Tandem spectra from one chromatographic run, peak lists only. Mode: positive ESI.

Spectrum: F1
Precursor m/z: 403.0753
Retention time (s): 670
No. m/z Intensity
1 99.0023 225
2 122.0697 358
3 279.0640 545
4 280.0750 2165
5 281.0736 879
6 282.0902 210
7 301.1225 210
8 307.0660 333
9 308.0761 239
10 313.0585 9999
11 314.0607 1913
12 315.0504 1396
13 327.0800 1402
14 328.0824 4992
15 329.0829 759
16 330.0792 474
17 355.1026 574
18 356.0892 212
19 357.1239 202
20 375.0769 813
21 401.1891 526
22 403.0738 5541
END

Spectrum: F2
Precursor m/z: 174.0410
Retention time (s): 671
No. m/z Intensity
1 88.0016 2666
2 91.0497 1777
3 95.9626 1833
4 103.0482 9999
5 117.0591 2167
6 127.0528 1777
7 128.0490 1055
8 129.0508 4721
END

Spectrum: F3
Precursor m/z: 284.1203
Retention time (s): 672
No. m/z Intensity
1 91.0473 51
2 95.0766 51
3 103.0515 83
4 104.0545 65
5 108.0418 355
6 115.0518 1113
7 116.0502 378
8 117.0565 227
9 126.0547 68
10 128.0433 67
11 130.0649 259
12 140.0481 343
13 143.0633 131
14 144.0749 161
15 167.0707 161
16 255.0972 118
17 256.0976 379
18 256.9571 51
19 257.1075 470
20 266.0963 82
21 267.1042 97
22 268.1079 135
23 269.0969 146
24 270.1089 112
25 271.1171 91
26 281.0987 146
27 282.1026 397
28 284.1194 9999
END

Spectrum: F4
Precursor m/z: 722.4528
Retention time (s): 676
No. m/z Intensity
1 275.1083 273
2 326.0225 299
3 345.1198 429
4 358.1278 299
5 372.1047 364
6 389.1418 278
7 392.1677 273
8 406.1664 290
9 408.1318 316
10 412.3101 2715
11 413.3235 759
12 414.3198 369
13 417.1146 377
14 419.1251 486
15 422.1323 295
16 436.1648 330
17 445.1704 325
18 446.2400 1271
19 447.1933 347
20 448.2324 481
21 465.1602 282
22 467.4898 290
23 500.2740 395
24 704.4286 538
25 705.4666 412
26 720.2670 486
27 720.4529 529
28 722.4460 9999
END

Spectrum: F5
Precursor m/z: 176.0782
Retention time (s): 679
No. m/z Intensity
1 81.0514 2944
2 89.0314 2575
3 90.9494 552
4 91.0508 4111
5 102.0415 9999
6 103.0434 3005
7 117.0442 2025
8 120.0717 2025
9 121.0333 491
10 126.0491 2575
11 128.0536 2453
12 146.1080 1043
END

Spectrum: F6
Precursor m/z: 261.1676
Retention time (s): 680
No. m/z Intensity
1 91.0485 864
2 93.0632 293
3 102.0429 323
4 103.0516 9721
5 104.0540 1084
6 105.0667 1544
7 113.0367 973
8 114.0437 325
9 114.0827 510
10 115.0530 218
11 117.0619 363
12 118.0608 354
13 119.0690 265
14 120.0784 9999
15 121.0806 1094
16 128.0581 235
17 130.0686 292
END

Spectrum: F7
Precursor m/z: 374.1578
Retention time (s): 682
No. m/z Intensity
1 103.0511 4375
2 117.0331 5331
3 121.0602 2793
4 193.1395 2242
5 256.0948 3051
6 261.1642 4300
7 281.1018 2353
8 283.1263 2462
9 284.1097 5917
10 285.0967 4117
11 292.2104 3198
12 295.1326 2940
13 297.1273 8826
14 300.1694 2609
15 309.0914 4777
16 321.1216 2866
17 326.1078 3051
18 327.1408 9999
19 328.1545 6504
20 330.1525 3013
21 340.1356 4668
22 341.1479 6764
23 346.1667 2866
24 347.1966 3051
25 355.1536 3640
26 356.1252 5440
27 359.1321 3418
28 372.1604 8599
END

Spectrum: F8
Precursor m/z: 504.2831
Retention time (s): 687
No. m/z Intensity
1 91.0483 444
2 108.0705 388
3 109.0938 588
4 134.0927 1153
5 136.1178 566
6 261.1531 421
7 284.1074 477
8 319.2287 455
9 326.1460 421
10 332.1560 427
11 349.1059 360
12 352.1581 449
13 367.1270 377
14 373.1410 388
15 385.1804 355
16 388.2928 1437
17 389.2830 449
18 395.1658 355
19 406.3127 2063
20 407.3007 1164
21 424.3327 1020
22 425.3088 521
23 428.1425 455
24 451.3081 388
25 486.0567 427
26 502.1537 471
27 502.2748 416
28 504.2816 9999
END

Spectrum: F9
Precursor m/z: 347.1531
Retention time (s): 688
No. m/z Intensity
1 107.0552 1293
2 108.0471 925
3 133.0644 602
4 146.0786 1137
5 255.1212 658
6 256.0978 2998
7 257.1023 2866
8 258.1240 825
9 259.1141 1549
10 271.0952 646
11 275.1239 568
12 276.1911 669
13 282.1099 646
14 283.1104 870
15 285.1015 1661
16 286.1005 1160
17 287.0757 1940
18 297.1265 1126
19 302.1270 9999
20 303.1443 1338
21 306.0743 568
22 313.0482 580
23 313.1842 591
24 322.0555 568
25 327.1309 758
26 328.1117 613
27 329.1240 635
28 345.1865 970
END

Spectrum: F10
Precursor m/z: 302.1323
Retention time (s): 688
No. m/z Intensity
1 95.0714 1161
2 100.0704 661
3 103.0477 1467
4 105.0562 984
5 107.0434 710
6 115.0728 661
7 116.0949 871
8 117.1103 645
9 120.0854 1612
10 130.0706 823
11 132.0231 677
12 135.0934 726
13 146.0542 839
14 156.0577 742
15 169.1109 774
16 173.0889 661
17 185.1112 645
18 256.0959 919
19 257.0925 1548
20 258.0939 1242
21 259.0849 5917
22 261.1616 4982
23 267.1347 1177
24 284.1087 661
25 286.1443 1177
26 287.0948 1983
27 300.1121 2193
28 302.1333 9999
END

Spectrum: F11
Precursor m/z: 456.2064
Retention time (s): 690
No. m/z Intensity
1 118.0597 6769
2 130.0670 9999
3 131.0597 3844
4 145.0783 4366
5 146.0639 5850
6 173.0634 2969
7 261.1574 4236
8 282.0743 3276
9 283.1266 4543
10 284.1320 9738
11 285.0916 2925
12 289.0857 3145
13 298.1310 4497
14 300.1301 3975
15 326.1297 4760
16 328.1377 3363
17 335.1302 3056
18 339.1500 6155
19 341.1098 3056
20 357.2937 3056
21 408.1310 2969
22 411.1790 6639
23 412.1776 5981
24 420.2548 3145
25 428.2913 2925
26 437.2155 3450
27 439.2320 3624
28 454.2766 3363
END

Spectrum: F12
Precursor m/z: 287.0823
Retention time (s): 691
No. m/z Intensity
1 83.0655 1666
2 91.0517 1792
3 95.0759 1708
4 97.9981 1542
5 102.0445 1417
6 103.0383 2624
7 107.0526 2959
8 108.0776 1583
9 118.0625 2084
10 124.0583 1583
11 126.0699 2167
12 129.0911 1500
13 130.0709 1333
14 138.1368 2084
15 140.0433 1999
16 163.1494 1459
17 208.0428 1833
18 216.0821 1625
19 256.1036 2917
20 258.1106 2959
21 262.1345 1374
22 268.0877 2583
23 269.1529 1875
24 271.0704 2959
25 271.1586 1417
26 284.1307 1875
27 285.1081 3125
28 287.0792 9999
END

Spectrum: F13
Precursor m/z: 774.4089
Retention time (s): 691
No. m/z Intensity
1 96.0765 1869
2 117.0084 1869
3 271.1280 2099
4 296.1680 2670
5 299.1200 2594
6 322.1301 1945
7 339.1423 1793
8 344.1323 9999
9 345.1332 3624
10 395.1832 2480
11 401.1994 2938
12 419.4022 1945
13 430.1471 4084
14 432.1533 2785
15 433.1757 2975
16 447.1108 2175
17 479.2141 2022
18 501.2390 2365
19 516.2905 1793
20 517.0548 2670
21 519.2942 1793
22 549.4726 2480
23 584.3370 2633
24 601.3595 2328
25 602.3986 1907
26 635.3275 2822
27 665.1746 2175
28 758.3089 3624
END

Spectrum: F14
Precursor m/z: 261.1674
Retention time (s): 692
No. m/z Intensity
1 91.0468 846
2 93.0631 250
3 103.0503 7270
4 104.0546 592
5 105.0659 1761
6 106.0651 275
7 113.0338 1333
8 114.0857 695
9 115.0519 297
10 117.0536 285
11 118.0637 352
12 119.0726 320
13 120.0785 9999
14 121.0803 715
15 130.0621 235
16 188.1467 294
END

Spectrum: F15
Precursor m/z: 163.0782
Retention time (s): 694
No. m/z Intensity
1 91.0555 2217
2 95.0032 619
3 103.0582 2010
4 105.0685 9999
5 118.0472 1700
6 120.0805 2268
7 127.0556 1855
8 132.8367 309
9 136.0604 1959
10 147.0435 2165
END

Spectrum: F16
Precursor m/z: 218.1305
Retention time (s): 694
No. m/z Intensity
1 91.0485 6235
2 92.0463 1612
3 93.0682 1774
4 95.0274 2419
5 98.0548 1183
6 100.0705 4570
7 103.0599 5859
8 105.0263 9999
9 105.1432 752
10 107.0554 3010
11 109.0521 5053
12 112.0766 269
13 115.0532 2312
14 116.0517 5214
15 117.1361 430
16 118.9051 430
17 127.0649 2473
18 127.9150 968
19 128.0611 6450
20 130.0555 1936
21 133.0840 1827
22 140.0742 1344
23 142.8979 645
24 145.0682 752
25 147.0549 1936
26 147.9502 323
27 148.0669 323
END

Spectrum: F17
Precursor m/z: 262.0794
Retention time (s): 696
No. m/z Intensity
1 91.0469 1231
2 93.0658 310
3 95.0792 236
4 96.0382 315
5 101.0382 226
6 102.0579 271
7 103.0506 9999
8 104.0581 763
9 105.0646 2502
10 106.0579 571
11 107.0514 611
12 110.0614 202
13 111.0091 226
14 113.0292 1595
15 114.0847 547
16 116.1014 222
17 117.0577 989
18 119.0829 325
19 120.0769 8232
20 121.0794 778
21 126.9990 207
22 129.0478 320
23 132.0461 389
24 133.0609 281
25 134.0419 753
26 135.0549 384
27 145.0451 340
28 260.1024 1881
END

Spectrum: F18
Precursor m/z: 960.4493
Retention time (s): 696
No. m/z Intensity
1 283.1259 4736
2 295.1624 2440
3 302.1447 2583
4 328.1647 2727
5 342.1015 4162
6 355.0964 4880
7 356.1121 3015
8 360.0480 2248
9 390.1212 3396
10 429.2083 2966
11 430.1980 3254
12 453.2014 3156
13 481.2038 2871
14 492.2227 2296
15 510.2131 5024
16 511.2191 9999
17 512.2008 2776
18 523.3054 3733
19 526.2213 2392
20 527.2180 3493
21 564.1874 2296
22 582.7513 2248
23 603.3641 2345
24 628.1557 2488
25 639.3307 2966
26 725.3242 3254
27 796.3690 2536
28 928.4429 4497
END

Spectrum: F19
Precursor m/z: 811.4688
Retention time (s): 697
No. m/z Intensity
1 138.0908 1225
2 273.0357 1324
3 287.1229 1274
4 301.1410 1575
5 312.1190 1350
6 341.1274 1225
7 399.0433 1324
8 401.2394 2099
9 402.2336 1750
10 411.2135 6298
11 412.2328 1600
12 412.3017 1975
13 417.1637 1700
14 441.2240 1650
15 467.1442 2500
16 470.1833 1949
17 471.2291 1650
18 478.3312 1200
19 483.2488 1650
20 501.2557 2700
21 502.2809 1949
22 532.1418 1250
23 585.3423 1675
24 601.3417 2824
25 605.3031 1225
26 612.3350 1650
27 644.1826 1650
28 811.4581 9999
END

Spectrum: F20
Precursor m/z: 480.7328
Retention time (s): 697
No. m/z Intensity
1 102.0936 1050
2 255.1068 1599
3 259.0988 864
4 268.0899 804
5 279.1378 893
6 300.1092 795
7 301.1595 825
8 304.0737 903
9 307.0948 912
10 309.0966 1404
11 313.0880 844
12 319.0638 844
13 332.1379 775
14 333.1190 775
15 337.1051 2746
16 346.1797 1109
17 347.0927 795
18 349.0729 9999
19 350.0761 1187
20 351.0720 3513
21 352.1046 785
22 365.1436 1119
23 381.1546 932
24 461.1218 6308
25 463.1461 932
26 478.2167 912
27 478.3130 962
28 479.1959 2778
END

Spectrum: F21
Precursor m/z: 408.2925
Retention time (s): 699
No. m/z Intensity
1 98.0921 1014
2 99.0887 109
3 106.0595 72
4 138.0519 68
5 144.0686 83
6 263.0946 68
7 281.1639 76
8 286.1116 83
9 296.1396 81
10 302.0991 85
11 303.0751 96
12 304.0942 82
13 319.1155 85
14 330.1480 112
15 345.0958 78
16 346.1495 95
17 349.1440 122
18 364.2513 160
19 365.2477 134
20 378.1611 69
21 389.1161 82
22 390.0743 113
23 390.2111 81
24 392.1098 130
25 392.2573 172
26 393.2810 116
27 406.1939 165
28 408.2868 9999
END

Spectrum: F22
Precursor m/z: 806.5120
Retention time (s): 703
No. m/z Intensity
1 107.0888 631
2 138.0931 665
3 261.0739 518
4 275.0228 518
5 282.1218 541
6 283.1326 530
7 284.1220 643
8 314.1584 507
9 319.9838 620
10 325.0785 552
11 325.1427 507
12 332.2185 564
13 334.1713 575
14 401.2183 744
15 417.2268 643
16 419.1703 496
17 424.1120 496
18 450.2706 496
19 457.1774 609
20 465.1170 496
21 476.2287 767
22 523.1682 564
23 528.1979 620
24 545.1977 530
25 549.5040 586
26 602.3707 620
27 661.4538 812
28 806.5064 9999
END

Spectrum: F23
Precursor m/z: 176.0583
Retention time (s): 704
No. m/z Intensity
1 89.0386 1854
2 90.0379 1612
3 91.0545 1854
4 102.0379 2783
5 102.9739 443
6 103.0429 1612
7 106.0675 1612
8 108.9200 524
9 115.0430 1411
10 116.0464 9999
11 116.1129 1492
12 117.0553 5000
13 118.0531 1896
14 128.0400 2459
15 130.0624 4636
16 133.0067 1733
17 134.1497 565
18 143.0766 5405
19 160.0223 2863
20 161.0391 766
END

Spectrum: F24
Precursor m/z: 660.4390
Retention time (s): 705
No. m/z Intensity
1 96.0733 95
2 98.0924 348
3 138.0909 101
4 277.1055 106
5 279.1091 79
6 295.1322 99
7 301.0915 97
8 303.1129 100
9 328.1282 85
10 334.1550 128
11 348.1009 102
12 366.2967 90
13 367.1992 90
14 389.1497 93
15 390.1350 130
16 394.1716 133
17 395.1454 100
18 396.2754 80
19 398.3407 224
20 412.1492 87
21 414.3336 119
22 449.0919 97
23 456.1948 80
24 501.2444 84
25 542.3812 88
26 657.2579 128
27 658.3532 104
28 660.4310 9999
END

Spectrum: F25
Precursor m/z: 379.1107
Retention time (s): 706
No. m/z Intensity
1 100.0355 371
2 103.0496 412
3 110.0703 427
4 111.0665 285
5 130.0691 850
6 272.1318 590
7 273.1112 915
8 274.1119 1653
9 275.1166 570
10 280.1437 275
11 285.1037 1352
12 287.0986 590
13 288.0905 320
14 289.1014 437
15 297.0738 280
16 299.1145 300
17 300.1389 290
18 304.1003 326
19 333.0944 275
20 351.1199 330
21 359.1673 524
22 361.1062 976
23 361.2242 570
24 363.1306 290
25 376.1659 361
26 377.0697 330
27 377.2158 585
28 379.1135 9999
END

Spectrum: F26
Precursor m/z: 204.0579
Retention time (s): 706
No. m/z Intensity
1 89.0316 1993
2 90.0332 778
3 91.0489 1280
4 96.0414 729
5 102.0405 7035
6 103.0512 3613
7 105.0635 1490
8 108.0761 859
9 109.0090 567
10 110.0381 778
11 115.0554 5478
12 116.0433 5624
13 117.0536 9901
14 118.0576 2851
15 128.0487 3696
16 129.0569 3549
17 130.0681 3015
18 133.0061 745
19 134.0477 680
20 143.0699 3029
21 144.0554 1232
22 156.0937 567
23 157.0487 859
24 160.0258 9999
25 161.0284 4489
26 162.0052 908
27 162.1071 745
28 176.0480 5009
END

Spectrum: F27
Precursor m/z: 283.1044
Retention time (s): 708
No. m/z Intensity
1 91.0410 3439
2 92.0501 3031
3 95.0732 1765
4 103.0510 2760
5 104.0450 1900
6 105.0504 1674
7 107.0477 2986
8 108.0541 2127
9 118.0577 2851
10 124.0163 1810
11 131.0581 1810
12 134.0695 2082
13 137.0569 1855
14 139.0354 1719
15 141.0548 1855
16 151.0664 1539
17 221.7430 1267
18 255.0871 2986
19 255.1537 3439
20 256.0964 9999
21 257.1177 2398
22 264.0966 1855
23 264.1974 1629
24 265.1303 1810
25 266.0881 5564
26 267.0993 3710
27 268.0978 4572
28 281.1120 2760
END

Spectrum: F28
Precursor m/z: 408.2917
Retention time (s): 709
No. m/z Intensity
1 98.0900 395
2 107.0627 96
3 109.0826 72
4 264.1156 70
5 271.0968 88
6 272.1243 74
7 273.0995 69
8 283.1252 146
9 292.1233 73
10 301.1103 70
11 311.0998 91
12 336.2241 78
13 347.1233 97
14 364.2334 85
15 365.1070 91
16 365.2814 100
17 371.1089 77
18 371.2823 82
19 380.2787 92
20 388.1324 138
21 389.1444 204
22 390.2133 76
23 392.2668 196
24 393.2751 182
25 394.2694 355
26 395.2781 151
27 406.2374 223
28 408.2900 9999
END

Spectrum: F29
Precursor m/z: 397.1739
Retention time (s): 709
No. m/z Intensity
1 91.0511 1869
2 97.0307 520
3 98.0900 1599
4 106.0583 799
5 130.0602 491
6 132.0698 1426
7 145.0677 742
8 147.0894 9999
9 148.1035 462
10 158.1074 520
11 279.0995 578
12 279.2283 674
13 283.1079 597
14 284.1115 607
15 297.1185 482
16 299.0674 453
17 303.0988 491
18 325.0943 462
19 335.0848 520
20 336.0994 781
21 336.1912 462
22 338.1055 626
23 338.2063 636
24 351.1432 1628
25 352.1768 646
26 355.0998 462
27 379.1906 597
28 395.2718 578
END

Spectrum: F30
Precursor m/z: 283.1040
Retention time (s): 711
No. m/z Intensity
1 93.0486 2624
2 95.0688 2764
3 97.0029 2198
4 100.0712 3616
5 105.0378 1985
6 106.0853 3616
7 110.1274 2907
8 116.1110 2764
9 118.0512 2411
10 119.0836 2056
11 124.0169 2126
12 131.0446 2056
13 139.0426 4466
14 140.0547 2907
15 153.0405 3473
16 165.0638 2764
17 166.0910 2056
18 193.0665 3260
19 225.0424 2694
20 229.1148 3120
21 237.1479 2411
22 249.1247 2339
23 255.0988 4112
24 256.0970 9999
25 266.1468 2198
26 267.0903 6736
27 268.0998 8721
28 281.0956 4466
END

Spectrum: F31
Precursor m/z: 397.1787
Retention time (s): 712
No. m/z Intensity
1 105.0730 993
2 115.0526 1063
3 127.0621 1376
4 130.0599 1080
5 132.0621 1759
6 147.0915 9999
7 148.1042 1219
8 274.1404 1115
9 284.0768 1411
10 302.1728 1045
11 317.1291 906
12 320.1143 1202
13 327.1259 923
14 332.1418 1567
15 333.1081 1498
16 336.1138 1028
17 337.1474 1063
18 349.1366 923
19 351.1607 1045
20 352.1443 1306
21 353.1329 889
22 362.1817 1672
23 378.1424 1132
24 379.1155 958
25 381.1594 1063
26 381.2562 1045
27 395.1609 2003
28 397.1743 6967
END

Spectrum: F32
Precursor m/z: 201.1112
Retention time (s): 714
No. m/z Intensity
1 89.0314 2536
2 91.0489 9189
3 93.0658 1507
4 94.0703 1728
5 96.0460 1581
6 97.9950 1581
7 98.9896 1360
8 101.0336 1471
9 102.0295 1139
10 103.0528 5512
11 104.0433 625
12 105.0601 8935
13 106.0570 1434
14 107.0473 9999
15 112.0159 1139
16 114.9686 698
17 115.0468 5737
18 117.0492 2315
19 118.0405 4411
20 119.0370 5551
21 120.0453 5810
22 123.0803 3161
23 127.0253 1434
24 128.0635 1617
25 130.0619 1544
26 132.0430 1765
27 133.0327 1507
28 172.0485 956
END

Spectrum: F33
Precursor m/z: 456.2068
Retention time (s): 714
No. m/z Intensity
1 118.0652 6479
2 123.0701 1488
3 130.0606 9159
4 131.0582 6664
5 145.0753 5722
6 146.0587 1824
7 173.0735 2536
8 174.0723 1593
9 283.1023 1677
10 284.1355 9999
11 285.1332 1614
12 294.1154 2536
13 308.1034 1237
14 309.1062 1510
15 311.1006 3857
16 321.1236 1761
17 322.1376 2558
18 325.1403 1467
19 333.1012 1341
20 339.1522 3186
21 340.0977 1531
22 348.1476 1656
23 394.3128 1257
24 397.1174 1572
25 411.1768 5576
26 438.2229 1593
27 454.1587 3921
28 454.2991 2075
END

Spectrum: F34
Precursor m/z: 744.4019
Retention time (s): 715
No. m/z Intensity
1 102.0893 569
2 130.0601 633
3 283.1094 365
4 287.0825 384
5 298.1314 260
6 305.0976 561
7 311.0841 422
8 313.0670 237
9 334.1122 362
10 344.1645 1548
11 345.1611 463
12 370.1481 320
13 401.2414 1887
14 402.2452 580
15 410.3058 9999
16 411.3109 2844
17 412.3266 1728
18 414.1555 407
19 432.1126 275
20 479.1365 237
21 501.2261 298
22 544.2692 926
23 571.3331 256
24 572.3518 264
25 587.3248 501
26 602.3560 237
27 742.3715 429
28 744.3977 8227
END

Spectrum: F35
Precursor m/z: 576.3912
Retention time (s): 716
No. m/z Intensity
1 115.0286 208
2 123.0738 584
3 124.0797 395
4 268.0426 174
5 268.1065 177
6 283.1068 444
7 284.1179 470
8 309.1479 177
9 311.0963 2391
10 312.1101 379
11 313.0895 366
12 325.0956 171
13 336.1105 314
14 401.1295 169
15 402.1369 200
16 410.3087 223
17 419.1295 192
18 433.1861 218
19 478.8411 171
20 530.3442 187
21 544.3490 325
22 557.2996 361
23 558.3813 467
24 559.3434 834
25 560.3552 434
26 561.2162 223
27 574.4042 969
28 576.3879 9999
END

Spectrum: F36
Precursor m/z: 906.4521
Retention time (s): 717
No. m/z Intensity
1 157.1477 2968
2 269.1080 2303
3 328.0906 2605
4 357.1228 3091
5 371.1056 2485
6 377.0778 3393
7 380.1704 2363
8 400.2177 2424
9 402.2606 2363
10 405.1115 2849
11 413.3172 2303
12 414.1197 3757
13 427.2130 2968
14 430.0831 2485
15 440.1761 2605
16 453.0903 2605
17 457.3279 2303
18 482.1131 2910
19 508.2001 2242
20 548.2358 2242
21 621.2030 2546
22 642.2330 2424
23 643.2911 2303
24 644.5005 2363
25 797.0912 2666
26 875.4170 4304
27 876.4237 9999
28 877.4371 4060
END

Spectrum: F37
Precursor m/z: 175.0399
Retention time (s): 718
No. m/z Intensity
1 89.0310 4443
2 89.8621 1173
3 94.9883 2346
4 96.9501 432
5 102.0353 2346
6 103.0450 2407
7 104.0468 2407
8 105.0896 2778
9 109.0036 2593
10 114.0292 1235
11 115.0495 4196
12 116.0479 6479
13 117.0551 6728
14 121.0017 2715
15 130.0743 4135
16 131.0629 2531
17 132.9981 555
18 134.0288 1914
19 142.0612 2407
20 143.1185 2715
21 148.0231 1357
22 159.0309 1543
23 160.0201 9999
END

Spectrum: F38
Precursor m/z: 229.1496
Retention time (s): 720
No. m/z Intensity
1 94.0591 644
2 95.0573 400
3 96.0637 644
4 107.0486 9999
5 108.0582 894
6 115.0497 252
7 121.0719 4016
8 122.0815 4968
9 123.0887 1423
END

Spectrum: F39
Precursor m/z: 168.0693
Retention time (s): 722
No. m/z Intensity
1 92.0306 450
2 93.0477 652
3 94.0563 2597
4 96.0397 8481
5 97.0486 2474
6 98.0527 1339
7 104.0375 394
8 105.0356 405
9 107.0208 461
10 110.0262 326
11 111.0479 596
12 115.0630 439
13 120.0620 607
14 122.0561 8422
15 123.0667 2228
16 124.0484 315
17 126.0527 9999
18 127.0562 1260
19 128.0316 472
20 134.0540 439
21 142.0935 607
22 150.0517 7963
23 151.0543 202
24 154.0726 214
END

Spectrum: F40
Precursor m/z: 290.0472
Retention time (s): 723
No. m/z Intensity
1 94.0416 3409
2 95.0421 1849
3 96.0341 2485
4 101.1002 2139
5 103.0523 2485
6 105.0515 2773
7 106.0448 2369
8 107.0599 3469
9 108.0195 2139
10 110.0518 2254
11 116.0438 4509
12 116.0996 2601
13 117.0498 2312
14 122.0324 5145
15 128.0484 2833
16 130.0652 4681
17 133.0257 3005
18 134.0199 2833
19 145.0930 2659
20 146.0640 2773
21 197.1576 1907
22 256.0911 2659
23 270.0960 2254
24 272.2282 2773
25 273.1021 4105
26 274.2108 2023
27 288.0426 5145
28 290.0477 9999
END

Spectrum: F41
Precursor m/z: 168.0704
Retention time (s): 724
No. m/z Intensity
1 93.0552 898
2 94.0611 4575
3 96.0382 9901
4 97.0511 2644
5 98.0554 1683
6 104.0474 1022
7 106.0115 212
8 108.0354 511
9 110.0454 299
10 111.0331 549
11 112.0366 237
12 122.0570 9501
13 123.0530 1421
14 123.8984 312
15 124.0387 449
16 125.0300 436
17 125.9722 486
18 126.0543 9999
19 127.0556 2145
20 128.0513 424
21 142.0503 549
22 150.0573 7890
23 151.0392 424
END

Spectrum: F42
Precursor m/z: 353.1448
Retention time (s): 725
No. m/z Intensity
1 103.0449 127
2 109.0938 249
3 111.0412 472
4 120.0736 253
5 180.1061 112
6 266.0737 133
7 274.1494 110
8 277.0894 122
9 280.0780 166
10 281.0969 316
11 282.1036 434
12 291.1086 207
13 292.0792 268
14 293.0818 121
15 294.1050 293
16 295.1136 183
17 304.0627 107
18 306.0820 286
19 307.1084 422
20 308.1021 1027
21 309.1147 3198
22 310.1188 856
23 321.0995 133
24 335.1237 305
25 336.1479 153
26 337.1512 166
27 351.1051 172
28 353.1419 9999
END

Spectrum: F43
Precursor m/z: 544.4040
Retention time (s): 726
No. m/z Intensity
1 98.0916 425
2 289.0809 74
3 296.1324 69
4 352.1343 91
5 382.3115 76
6 398.3393 3401
7 399.3382 768
8 400.3352 115
9 417.1678 70
10 542.2903 153
11 544.3989 9999
END

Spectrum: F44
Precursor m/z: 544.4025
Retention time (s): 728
No. m/z Intensity
1 98.0922 526
2 300.1093 89
3 301.1599 67
4 362.1547 69
5 380.3200 205
6 392.1372 87
7 396.1389 66
8 398.0212 103
9 398.3430 3283
10 399.3413 942
11 400.3433 219
12 411.1599 72
13 469.1604 83
14 525.2231 70
15 541.2499 67
16 542.1711 92
17 542.3371 158
18 544.3997 9999
END

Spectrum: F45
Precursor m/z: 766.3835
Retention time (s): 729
No. m/z Intensity
1 279.1304 169
2 305.2119 225
3 334.1819 153
4 362.1695 153
5 368.1578 225
6 378.1765 335
7 380.1829 238
8 400.1293 169
9 414.3315 198
10 416.2198 182
11 422.2275 381
12 436.2360 171
13 452.2230 191
14 461.1889 155
15 462.2365 156
16 465.2466 188
17 476.2519 153
18 505.3034 195
19 507.2916 152
20 520.2637 214
21 561.3517 188
22 589.3300 550
23 590.3234 258
24 605.3301 1107
25 606.3367 447
26 623.3024 158
27 764.3792 243
28 766.3723 9999
END

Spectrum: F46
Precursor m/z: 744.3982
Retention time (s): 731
No. m/z Intensity
1 100.0316 276
2 102.0893 740
3 116.0400 113
4 130.0689 97
5 144.0430 565
6 145.0437 118
7 154.0891 111
8 184.0939 72
9 283.1401 273
10 300.1515 120
11 301.1395 96
12 344.1632 730
13 345.1689 96
14 385.2288 102
15 401.2395 1595
16 402.2481 349
17 403.2494 91
18 444.2252 71
19 483.2322 111
20 544.2770 256
21 545.2971 119
22 601.3547 2246
23 601.5685 94
24 602.3593 619
25 603.3651 220
26 623.3358 73
27 742.3622 158
28 744.3931 9999
END

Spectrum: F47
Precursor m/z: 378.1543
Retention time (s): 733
No. m/z Intensity
1 103.0394 6217
2 115.0604 6304
3 130.0619 7057
4 143.1185 4789
5 144.0574 5128
6 162.0122 4789
7 187.0796 5633
8 257.1079 5548
9 269.1094 5714
10 271.1088 6053
11 284.1078 6473
12 285.0200 4959
13 286.1097 4874
14 289.0965 9246
15 295.0869 5714
16 297.1113 5210
17 305.0764 4789
18 314.1306 8154
19 315.1272 9999
20 335.1779 4874
21 342.1828 6637
22 343.1740 8318
23 350.1143 5210
24 360.1229 8318
25 361.1425 7477
26 362.1243 7314
27 362.2191 4789
28 376.1427 7226
END

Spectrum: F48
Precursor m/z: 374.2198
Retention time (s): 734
No. m/z Intensity
1 96.0362 4480
2 97.0242 2240
3 98.0563 7079
4 100.0445 1880
5 105.0348 1880
6 138.0522 9999
7 144.0533 3440
8 150.0896 1800
9 158.1053 2839
10 255.0858 3798
11 261.1157 1999
12 266.1533 3039
13 297.0907 1839
14 301.1146 1999
15 302.1147 2800
16 303.1778 2480
17 308.1451 2881
18 313.0995 2120
19 315.0806 2759
20 319.1961 3200
21 320.1724 1800
22 330.1927 1999
23 339.1379 2759
24 340.1353 5517
25 345.1965 1839
26 355.1983 5917
27 356.2434 2320
28 372.1960 3239
END

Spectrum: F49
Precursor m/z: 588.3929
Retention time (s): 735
No. m/z Intensity
1 98.0953 531
2 102.0882 134
3 261.0496 164
4 275.0702 141
5 297.0977 145
6 304.1139 139
7 330.1198 117
8 355.1048 147
9 357.1187 177
10 369.0790 154
11 374.2293 145
12 380.3142 230
13 398.3272 173
14 400.1458 173
15 408.1649 147
16 410.1819 175
17 413.1697 128
18 415.1919 139
19 428.2861 117
20 474.1700 122
21 505.1081 137
22 554.1698 126
23 569.2689 166
24 571.2114 147
25 585.2667 152
26 586.2514 141
27 586.3454 141
28 588.3875 9999
END

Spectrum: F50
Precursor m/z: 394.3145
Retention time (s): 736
No. m/z Intensity
1 91.0487 264
2 96.0407 1096
3 115.0575 395
4 126.0521 363
5 135.0836 196
6 138.0553 716
7 143.0678 454
8 144.0776 467
9 170.0614 222
10 187.0800 213
11 267.1210 473
12 269.0861 232
13 271.1034 292
14 275.0602 192
15 286.1438 205
16 297.1131 217
17 314.1320 1701
18 315.1105 855
19 318.1100 213
20 360.1282 249
21 364.2592 188
22 375.2310 220
23 378.3096 215
24 379.1642 333
25 380.2933 205
26 392.1292 328
27 392.2418 230
28 394.3091 9999
END

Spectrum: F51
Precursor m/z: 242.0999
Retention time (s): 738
No. m/z Intensity
1 91.0479 446
2 93.0619 324
3 96.9934 299
4 101.0287 1108
5 102.0379 466
6 103.0530 721
7 105.0621 897
8 115.0539 9999
9 116.0614 1417
10 117.0542 3398
11 118.0640 451
12 119.0776 270
13 126.0433 1794
14 127.0542 1869
15 128.0453 1760
16 129.0501 687
17 130.0615 677
18 139.0487 280
19 141.0607 765
20 142.0679 451
21 143.0721 1192
22 144.0773 667
23 145.0822 368
24 146.0611 485
25 153.0557 1128
26 154.0711 1276
27 155.0608 1864
28 167.0746 986
END

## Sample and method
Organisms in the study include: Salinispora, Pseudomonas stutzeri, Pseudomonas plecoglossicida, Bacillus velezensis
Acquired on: micrOTOF-Q II
Study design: Marine bacterial isolates were grown in A1 liquid medium and extracted with ethyl acetate for molecular networking. The runs cover different isolates plus a medium control.
Preparation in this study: Cultivation in A1 liquid medium, ethyl acetate extraction, LC-MS on micrOTOF-Q II.
Medium: A1 liquid medium
Material: culture extract
Extract: ethyl acetate
Data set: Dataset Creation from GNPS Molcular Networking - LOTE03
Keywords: Marine, Bacteria
